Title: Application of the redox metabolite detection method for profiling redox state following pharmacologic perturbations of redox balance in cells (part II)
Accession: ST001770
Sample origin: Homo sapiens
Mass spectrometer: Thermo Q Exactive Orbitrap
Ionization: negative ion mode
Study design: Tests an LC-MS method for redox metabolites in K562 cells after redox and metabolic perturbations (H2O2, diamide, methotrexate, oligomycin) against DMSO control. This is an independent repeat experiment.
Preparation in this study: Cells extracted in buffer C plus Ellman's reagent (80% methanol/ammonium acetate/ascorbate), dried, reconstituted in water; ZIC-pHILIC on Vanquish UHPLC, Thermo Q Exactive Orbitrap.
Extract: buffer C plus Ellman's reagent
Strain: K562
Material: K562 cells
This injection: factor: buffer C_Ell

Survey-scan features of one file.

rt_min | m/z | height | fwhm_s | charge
5.50 | 256.236 | 1.7e5 | 11 | -
5.50 | 394.924 | 1.4e5 | 4 | -
5.50 | 432.922 | 1.3e5 | 9 | -
5.50 | 294.993 | 1.2e5 | 6 | -
5.50 | 247.022 | 1.0e5 | 6 | -
5.50 | 272.999 | 1.0e5 | 7 | -
5.50 | 596.065 | 9.3e4 | 6 | -
5.50 | 371.067 | 9.1e4 | 6 | -
5.54 | 128.997 | 5.3e5 | 51 | -
5.54 | 89.018 | 4.8e5 | 17 | -
5.54 | 229.977 | 1.6e5 | 6 | -
5.54 | 366.003 | 1.4e5 | 6 | -
5.54 | 319.598 | 1.3e5 | 6 | -
5.54 | 557.021 | 9.8e4 | 6 | -
5.54 | 264.044 | 9.1e4 | 19 | -
5.54 | 238.108 | 7.6e4 | 6 | -
5.56 | 230.019 | 1.4e5 | 11 | -
5.56 | 566.110 | 1.0e5 | 15 | -
5.58 | 583.015 | 2.5e5 | 14 | -
5.58 | 286.920 | 2.3e5 | 6 | -
5.58 | 288.041 | 2.1e5 | 18 | -
5.58 | 551.042 | 2.0e5 | 11 | -
5.58 | 257.090 | 1.6e5 | 6 | -
5.58 | 178.992 | 1.4e5 | 34 | -
5.58 | 300.113 | 1.1e5 | 6 | -
5.58 | 245.982 | 9.8e4 | 9 | -
5.58 | 399.961 | 8.1e4 | 4 | -
5.61 | 89.047 | 7.4e5 | 11 | -
5.61 | 89.034 | 6.3e5 | 17 | -
5.61 | 89.003 | 6.1e5 | 9 | -
5.61 | 89.016 | 5.8e5 | 19 | -
5.61 | 89.033 | 4.9e5 | 24 | -
5.61 | 89.139 | 2.5e5 | 19 | -
5.61 | 239.140 | 2.0e5 | 14 | -
5.61 | 342.599 | 1.3e5 | 6 | -
5.61 | 588.092 | 1.1e5 | 6 | -
5.61 | 529.019 | 1.1e5 | 6 | -
5.61 | 620.065 | 9.5e4 | 11 | 1
5.61 | 269.249 | 9.1e4 | 11 | -
5.61 | 395.179 | 7.4e4 | 9 | -
